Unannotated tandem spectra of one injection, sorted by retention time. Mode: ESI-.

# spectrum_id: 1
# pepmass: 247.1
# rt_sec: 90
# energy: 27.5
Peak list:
[128.0 51.86]
[117.9 100.00]
$$$$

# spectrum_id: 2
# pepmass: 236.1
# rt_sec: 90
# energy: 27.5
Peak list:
[193.0 4.18]
[192.0 33.52]
[162.1 7.52]
[160.9 100.00]
$$$$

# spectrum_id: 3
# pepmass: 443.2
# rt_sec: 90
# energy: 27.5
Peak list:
[425.2 28.59]
[402.3 23.11]
[401.1 100.00]
[400.2 12.94]
[399.2 61.18]
[383.1 8.15]
[382.1 9.52]
[381.2 43.82]
[358.3 4.94]
[357.3 22.29]
[355.2 12.07]
[340.2 7.29]
[339.1 8.37]
[327.1 11.04]
[326.1 78.91]
[314.2 5.05]
[282.2 5.66]
$$$$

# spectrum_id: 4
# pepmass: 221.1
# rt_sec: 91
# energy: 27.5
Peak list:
[200.1 100.00]
[176.0 9.28]
$$$$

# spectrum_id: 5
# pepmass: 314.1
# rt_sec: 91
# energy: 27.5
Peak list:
[152.0 100.00]
$$$$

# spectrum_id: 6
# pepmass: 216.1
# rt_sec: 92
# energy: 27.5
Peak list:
[216.0 10.85]
[197.1 5.18]
[137.0 11.04]
[136.0 100.00]
[80.9 15.16]
[79.9 17.54]
$$$$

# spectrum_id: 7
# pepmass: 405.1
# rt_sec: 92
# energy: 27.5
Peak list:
[396.5 32.03]
[388.2 17.91]
[387.1 53.47]
[386.2 56.84]
[362.0 47.24]
[360.9 43.92]
[360.1 100.00]
[349.3 14.65]
[344.3 20.36]
[338.1 42.46]
[332.2 15.00]
[324.1 13.33]
[314.2 32.08]
[293.0 48.49]
[290.0 58.59]
[284.1 15.58]
[275.0 19.59]
[274.3 35.38]
[272.3 15.10]
[225.1 64.21]
[206.1 18.42]
[205.2 21.23]
[182.9 10.87]
[182.0 51.86]
[166.8 14.61]
[165.1 12.52]
[131.9 30.79]
[122.1 19.15]
$$$$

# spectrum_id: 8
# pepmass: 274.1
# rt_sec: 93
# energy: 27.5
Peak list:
[256.1 8.29]
[211.1 4.29]
[193.9 20.21]
[177.0 13.98]
[176.0 100.00]
[174.0 4.05]
[173.0 64.45]
[171.1 13.79]
$$$$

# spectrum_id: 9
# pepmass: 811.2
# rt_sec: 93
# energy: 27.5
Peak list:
[405.1 100.00]
$$$$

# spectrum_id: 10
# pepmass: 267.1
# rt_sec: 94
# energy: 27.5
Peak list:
[135.0 100.00]
$$$$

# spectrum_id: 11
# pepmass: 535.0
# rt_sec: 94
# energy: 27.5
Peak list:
[267.0 100.00]
$$$$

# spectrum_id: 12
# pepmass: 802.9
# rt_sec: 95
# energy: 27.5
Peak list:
[534.9 100.00]
[267.1 67.53]
$$$$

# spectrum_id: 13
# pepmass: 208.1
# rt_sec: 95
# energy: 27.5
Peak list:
[133.0 20.76]
[73.9 100.00]
$$$$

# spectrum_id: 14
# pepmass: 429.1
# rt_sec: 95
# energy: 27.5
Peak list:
[134.9 100.00]
$$$$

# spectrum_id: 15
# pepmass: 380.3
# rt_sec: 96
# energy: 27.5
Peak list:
[362.2 22.45]
[309.1 12.25]
[308.1 100.00]
[263.2 5.89]
$$$$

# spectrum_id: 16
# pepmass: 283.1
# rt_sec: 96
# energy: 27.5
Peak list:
[150.9 21.14]
[150.0 100.00]
$$$$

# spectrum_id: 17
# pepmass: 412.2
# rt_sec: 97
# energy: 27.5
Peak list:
[283.0 100.00]
[135.0 29.96]
[128.0 6.59]
$$$$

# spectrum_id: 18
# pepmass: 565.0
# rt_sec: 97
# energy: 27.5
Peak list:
[282.1 100.00]
$$$$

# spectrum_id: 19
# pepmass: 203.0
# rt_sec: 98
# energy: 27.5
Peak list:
[203.0 7.54]
[174.0 5.58]
[172.9 100.00]
[122.9 48.34]
$$$$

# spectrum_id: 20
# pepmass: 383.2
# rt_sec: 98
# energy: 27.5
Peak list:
[222.1 7.56]
[221.0 100.00]
$$$$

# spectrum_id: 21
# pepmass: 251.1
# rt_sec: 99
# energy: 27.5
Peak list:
[161.0 4.41]
[136.0 7.01]
[135.0 100.00]
$$$$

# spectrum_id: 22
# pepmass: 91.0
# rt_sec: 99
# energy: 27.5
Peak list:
[91.0 100.00]
[88.9 3.78]
[71.0 8.56]
[58.9 6.74]
$$$$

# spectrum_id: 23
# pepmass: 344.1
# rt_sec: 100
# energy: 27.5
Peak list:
[326.1 10.00]
[302.1 8.36]
[300.1 100.00]
[282.2 18.92]
[233.9 7.52]
[190.0 30.54]
$$$$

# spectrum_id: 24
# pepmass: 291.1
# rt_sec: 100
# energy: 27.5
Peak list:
[248.1 10.21]
[247.0 100.00]
[246.1 16.37]
[185.0 15.23]
[127.0 37.28]
[118.9 10.57]
$$$$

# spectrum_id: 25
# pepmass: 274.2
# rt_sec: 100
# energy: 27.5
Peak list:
[230.2 100.00]
[173.1 11.82]
$$$$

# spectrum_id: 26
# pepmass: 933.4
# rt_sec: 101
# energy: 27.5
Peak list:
[916.4 36.79]
[915.4 100.00]
[897.4 4.38]
[743.3 5.54]
$$$$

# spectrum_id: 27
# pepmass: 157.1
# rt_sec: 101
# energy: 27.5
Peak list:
[157.1 40.36]
[115.0 100.00]
$$$$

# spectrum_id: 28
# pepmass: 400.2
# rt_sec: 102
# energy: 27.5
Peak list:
[356.1 63.43]
[238.0 27.98]
[195.0 5.55]
[194.0 100.00]
$$$$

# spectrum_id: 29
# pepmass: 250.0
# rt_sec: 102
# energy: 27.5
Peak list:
[232.1 8.18]
[206.1 5.27]
[205.2 4.14]
[180.0 100.00]
[177.1 13.12]
[170.1 6.74]
[169.0 4.20]
[137.0 4.01]
[126.1 6.85]
[78.9 65.97]
$$$$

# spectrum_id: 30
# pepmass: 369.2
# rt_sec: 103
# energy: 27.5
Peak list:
[352.0 100.00]
[309.1 6.30]
[296.1 11.30]
[289.1 4.04]
[279.0 23.35]
[271.1 22.02]
[261.1 47.39]
[249.1 20.07]
[243.0 66.94]
[231.0 4.06]
[211.2 9.11]
[202.0 60.60]
[199.0 58.35]
[181.1 17.00]
[169.0 8.07]
$$$$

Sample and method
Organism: Rattus norvegicus
Instrument: Thermo Q Exactive Orbitrap
Preparation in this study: Brain hemisphere flash frozen in liquid nitrogen; reversed phase ACE Excel 2 C18-PFP column (100 x 2.1 mm, 2 um); Thermo Q Exactive Orbitrap, positive and negative modes.
Material: brain tissue
Method: negative mode, reversed phase C18-PFP
Sample: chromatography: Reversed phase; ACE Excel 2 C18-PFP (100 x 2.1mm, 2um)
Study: Cocaine administration and withdrawal
Repository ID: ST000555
